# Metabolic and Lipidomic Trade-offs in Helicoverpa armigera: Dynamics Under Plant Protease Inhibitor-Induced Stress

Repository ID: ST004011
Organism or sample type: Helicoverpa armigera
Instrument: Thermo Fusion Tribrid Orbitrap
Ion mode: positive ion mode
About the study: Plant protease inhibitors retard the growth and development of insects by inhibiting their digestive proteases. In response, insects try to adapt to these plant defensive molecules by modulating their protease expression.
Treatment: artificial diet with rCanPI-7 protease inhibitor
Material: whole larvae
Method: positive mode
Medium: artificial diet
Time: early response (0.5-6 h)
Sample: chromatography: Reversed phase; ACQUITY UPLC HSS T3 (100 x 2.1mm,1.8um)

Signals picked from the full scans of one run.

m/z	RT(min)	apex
275.235	7.17	1.3e5
633.467	7.17	1.1e5
301.250	7.17	1.1e5
269.225	7.17	9.6e4
329.318	7.17	9.4e4
289.251	7.17	8.1e4
639.454	7.17	7.6e4
595.430	7.17	7.3e4
261.219	7.17	7.2e4
719.514	7.17	6.5e4
612.517	7.17	5.9e4
425.375	7.17	5.8e4
818.488	7.17	5.0e4
255.209	7.17	4.7e4
287.235	7.17	4.4e4
231.209	7.17	4.4e4
374.339	7.20	9.9e5
462.391	7.20	7.0e5
818.526	7.20	4.8e5
701.504	7.20	1.1e5
966.624	7.20	7.9e4
828.532	7.20	7.8e4
313.287	7.20	7.4e4
456.454	7.20	7.3e4
259.240	7.20	7.0e4
448.375	7.20	6.9e4
327.302	7.20	6.4e4
229.194	7.20	6.3e4
662.495	7.20	5.9e4
434.383	7.20	5.1e4
297.256	7.20	4.8e4
563.425	7.20	4.6e4
693.501	7.20	4.2e4
525.295	7.23	2.0e5
679.522	7.23	1.7e5
593.282	7.23	1.1e5
697.532	7.23	9.8e4
659.478	7.23	8.8e4
661.269	7.23	7.2e4
816.512	7.23	6.4e4
558.434	7.23	5.7e4
435.345	7.23	4.8e4
624.479	7.26	9.9e5
478.420	7.26	5.7e5
723.548	7.26	2.4e5
677.506	7.26	2.3e5
637.464	7.26	1.7e5
441.475	7.26	1.5e5
638.495	7.26	1.4e5
748.508	7.26	1.3e5
456.419	7.26	1.2e5
456.457	7.26	1.2e5
736.487	7.26	8.3e4
272.243	7.26	7.1e4
637.966	7.26	6.4e4
778.534	7.26	6.3e4
745.531	7.26	6.3e4
243.209	7.26	5.3e4
400.340	7.26	4.8e4
835.584	7.26	4.8e4
273.219	7.26	4.6e4
836.597	7.26	4.3e4
754.542	7.26	4.1e4
465.354	7.26	4.0e4
794.528	7.29	5.9e5
560.427	7.29	1.0e5
754.498	7.29	6.3e4
615.953	7.32	6.1e4
359.313	7.35	6.8e5
341.303	7.35	5.0e5
449.282	7.35	4.4e5
397.269	7.35	2.3e5
511.252	7.35	1.3e5
801.571	7.35	1.3e5
742.632	7.35	8.8e4
752.482	7.35	7.3e4
899.499	7.35	5.6e4
764.503	7.35	5.3e4
376.340	7.39	1.2e5
593.438	7.39	1.1e5
707.553	7.39	6.7e4
806.549	7.42	4.9e5
443.265	7.42	1.6e5
746.530	7.42	7.6e4
485.286	7.42	7.5e4
579.239	7.42	6.9e4
555.437	7.42	6.2e4
502.407	7.42	5.5e4
334.301	7.42	4.1e4
533.234	7.42	4.1e4
790.555	7.45	7.4e5
670.521	7.45	2.7e5
780.549	7.45	2.4e5
774.524	7.45	2.0e5
593.474	7.45	1.9e5
571.425	7.45	1.2e5
761.513	7.45	5.8e4
559.357	7.45	5.5e4
744.513	7.45	5.1e4
507.363	7.45	4.5e4
358.306	7.48	8.9e4
482.454	7.48	5.8e4
557.558	7.48	5.3e4
615.495	7.48	4.9e4
725.503	7.51	3.9e5
336.324	7.51	1.8e5
423.282	7.51	1.4e5
549.412	7.51	1.0e5
414.355	7.51	7.0e4
854.547	7.54	1.7e5
377.339	7.54	8.9e4
790.519	7.54	7.8e4
528.423	7.54	6.5e4
747.484	7.54	5.8e4
628.191	7.54	4.0e4
653.531	7.57	3.8e5
792.571	7.57	3.2e5
590.511	7.57	1.4e5
527.399	7.57	9.9e4
670.557	7.57	8.8e4
617.510	7.57	4.3e4
842.586	7.57	4.2e4
423.380	7.57	4.1e4
675.513	7.60	4.8e5
788.539	7.60	3.2e5
820.543	7.60	1.8e5
675.476	7.60	9.5e4
699.548	7.60	7.4e4
533.378	7.60	6.9e4
810.521	7.60	6.5e4
559.469	7.60	5.4e4
638.531	7.60	4.6e4
615.456	7.63	5.3e5
840.568	7.63	3.5e5
668.506	7.63	8.5e4
631.490	7.63	6.3e4
665.493	7.63	5.9e4
955.585	7.63	5.9e4
470.417	7.63	5.7e4
951.633	7.63	4.8e4
426.464	7.66	4.7e5
947.496	7.66	4.2e5
969.478	7.66	2.5e5
436.339	7.66	8.8e4
505.386	7.66	7.8e4
1059.447	7.66	6.1e4
992.464	7.66	5.8e4
551.464	7.69	5.2e4
516.339	7.69	5.0e4
673.461	7.69	4.7e4
942.541	7.72	8.7e5
494.357	7.72	6.7e5
353.339	7.72	2.6e5
756.558	7.72	2.3e5
725.563	7.72	2.1e5
279.157	7.72	1.9e5
907.504	7.72	1.7e5
661.511	7.72	1.4e5
573.280	7.72	1.3e5
776.539	7.72	1.3e5
429.237	7.72	9.0e4
691.508	7.72	7.0e4
483.373	7.72	4.9e4
539.311	7.75	7.6e5
607.298	7.75	3.4e5
563.369	7.75	3.3e5
675.285	7.75	1.9e5
397.380	7.75	1.7e5
551.298	7.75	1.7e5
743.272	7.75	1.0e5
597.269	7.75	7.7e4
568.324	7.75	7.5e4
580.337	7.75	5.1e4
1055.633	7.75	4.8e4
705.537	7.78	1.1e6
687.526	7.78	9.1e5
295.261	7.78	2.1e5
530.348	7.78	1.7e5
263.235	7.78	1.6e5
440.443	7.78	1.1e5
312.287	7.78	1.1e5
904.688	7.78	4.4e4
497.501	7.78	4.4e4
686.552	7.78	4.0e4
908.508	7.81	8.3e4
449.360	7.81	4.6e4
496.373	7.84	3.2e5
772.508	7.84	1.4e5
616.526	7.84	1.0e5
371.313	7.87	5.4e5
448.375	7.87	4.0e5
470.454	7.87	2.1e5
836.536	7.87	1.6e5
453.331	7.87	1.2e5
860.662	7.87	5.3e4
390.778	7.87	4.4e4
259.189	7.87	4.3e4
780.549	7.90	3.7e5
681.538	7.90	8.6e4
707.553	7.90	6.8e4
665.256	7.90	5.1e4
792.571	7.93	6.3e5
754.497	7.93	3.5e5
738.502	7.93	3.2e5
818.526	7.93	3.1e5
828.476	7.93	2.4e5
393.295	7.93	2.4e5
950.629	7.93	1.7e5
750.523	7.93	9.0e4
757.517	7.93	5.7e4
816.635	7.93	5.4e4
553.479	7.93	4.8e4
820.542	7.96	4.8e5
567.377	7.96	3.0e5
955.585	7.96	1.4e5
659.496	7.96	1.1e5
545.395	7.96	1.1e5
811.259	7.96	5.6e4
415.332	7.96	4.7e4
354.334	7.96	4.5e4
778.496	7.96	4.1e4
801.568	7.99	1.4e5
888.529	7.99	5.3e4
368.423	8.02	4.6e5
437.321	8.02	1.5e5
879.246	8.02	4.8e4
772.610	8.02	4.8e4
738.546	8.02	4.5e4
451.496	8.05	4.5e5
633.480	8.05	1.7e5
579.495	8.05	1.2e5
593.392	8.05	5.8e4
619.488	8.05	4.5e4
353.339	8.08	2.0e5
770.529	8.08	1.2e5
375.321	8.08	4.8e4
370.365	8.11	5.1e4
728.584	8.11	4.3e4
528.495	8.21	6.6e5
379.355	8.21	1.6e5
645.493	8.21	9.0e4
570.434	8.21	5.2e4
507.363	8.21	4.1e4
476.370	8.24	9.2e4
401.336	8.24	5.9e4
684.558	8.24	4.1e4
513.532	8.27	1.0e6
340.355	8.27	2.7e5
685.511	8.27	1.4e5
612.506	8.27	6.4e4
642.432	8.30	1.2e5
454.495	8.30	1.1e5
640.532	8.30	4.6e4
680.525	8.33	2.5e5
367.354	8.33	2.3e5
1006.655	8.33	1.3e5
1011.611	8.33	1.3e5
568.424	8.33	1.1e5
551.421	8.33	9.9e4
389.336	8.33	9.0e4
1197.327	8.33	7.4e4
498.898	8.36	9.6e4
420.882	8.36	9.3e4
454.459	8.36	9.3e4
226.950	8.36	9.0e4
634.872	8.36	5.6e4
424.894	8.36	5.3e4
621.389	8.36	5.0e4
702.859	8.36	4.8e4
624.843	8.36	4.6e4
492.881	8.36	4.5e4
367.316	8.39	1.1e5
687.456	8.39	8.0e4
526.407	8.39	7.6e4
428.382	8.39	5.9e4
429.086	8.39	5.9e4
582.542	8.39	4.6e4
692.831	8.39	4.3e4
671.482	8.42	1.1e6
621.467	8.42	1.1e5
693.537	8.42	8.7e4
462.391	8.42	8.4e4
645.467	8.42	7.2e4
694.558	8.42	5.5e4
679.521	8.45	8.6e5
557.453	8.45	6.1e5
460.412	8.45	5.1e5
818.526	8.45	4.7e5
485.438	8.45	2.4e5
312.324	8.45	2.3e5
484.437	8.45	2.3e5
788.539	8.45	1.9e5
638.531	8.45	1.8e5
288.920	8.45	1.8e5
732.558	8.45	1.8e5
362.924	8.45	1.5e5
611.424	8.45	1.3e5
637.511	8.45	1.3e5
469.507	8.45	1.2e5
759.495	8.45	1.2e5
490.422	8.45	1.2e5
633.466	8.45	1.2e5
1007.659	8.45	1.1e5
687.476	8.45	1.1e5
786.559	8.45	9.6e4
484.502	8.45	8.9e4
577.441	8.45	8.5e4
556.856	8.45	8.4e4
425.375	8.45	8.3e4
571.430	8.45	7.6e4
683.440	8.45	7.6e4
640.511	8.45	7.4e4
577.865	8.45	7.4e4
291.193	8.45	7.3e4
487.647	8.45	7.0e4
311.256	8.45	7.0e4
352.895	8.45	6.9e4
971.488	8.45	6.7e4
488.869	8.45	6.6e4
636.515	8.45	6.4e4
671.508	8.45	6.3e4
306.850	8.45	6.1e4
596.506	8.45	5.8e4
545.415	8.45	5.7e4
275.199	8.45	5.6e4
1049.418	8.45	5.5e4
641.409	8.45	4.2e4
591.456	8.48	1.1e6
597.445	8.48	1.1e6
745.518	8.48	1.0e6
608.485	8.48	9.8e5
822.558	8.48	9.6e5
613.439	8.48	8.4e5
637.438	8.48	7.7e5
820.542	8.48	7.6e5
740.563	8.48	6.0e5
785.510	8.48	5.3e5
729.535	8.48	5.1e5
812.536	8.48	4.8e5
749.500	8.48	4.4e5
794.586	8.48	4.1e5
701.504	8.48	4.1e5
595.490	8.48	4.1e5
639.454	8.48	3.8e5
842.583	8.48	3.7e5
840.568	8.48	3.7e5
551.463	8.48	3.7e5
592.490	8.48	3.5e5
619.427	8.48	3.0e5
737.513	8.48	2.4e5
700.487	8.48	2.3e5
593.474	8.48	2.2e5
836.536	8.48	2.1e5
638.495	8.48	1.9e5
751.516	8.48	1.9e5
589.440	8.48	1.9e5
635.422	8.48	1.7e5
631.430	8.48	1.7e5
991.460	8.48	1.6e5
761.513	8.48	1.6e5
723.486	8.48	1.5e5
573.447	8.48	1.4e5
767.500	8.48	1.4e5
780.510	8.48	1.4e5
606.469	8.48	1.3e5
928.534	8.48	1.3e5
315.251	8.48	1.3e5
584.485	8.48	1.2e5
631.489	8.48	1.1e5
682.521	8.48	1.1e5
280.233	8.48	1.1e5
806.585	8.48	9.7e4
365.103	8.48	9.4e4
705.425	8.48	9.2e4
599.424	8.48	9.1e4
678.562	8.48	8.8e4
628.511	8.48	7.0e4
475.375	8.48	6.9e4
481.324	8.48	6.9e4
747.546	8.48	6.7e4
949.506	8.48	6.7e4
681.479	8.48	6.3e4
563.424	8.48	5.9e4
313.235	8.48	5.6e4
423.301	8.48	5.2e4
684.537	8.48	4.9e4
311.220	8.48	4.4e4
758.573	8.51	1.1e6
703.519	8.51	8.9e5
506.451	8.51	6.6e5
820.602	8.51	6.6e5
663.527	8.51	6.2e5
932.619	8.51	5.2e5
484.453	8.51	5.1e5
838.552	8.51	5.1e5
484.449	8.51	4.5e5
725.502	8.51	3.0e5
758.530	8.51	2.9e5
834.581	8.51	2.9e5
651.515	8.51	2.2e5
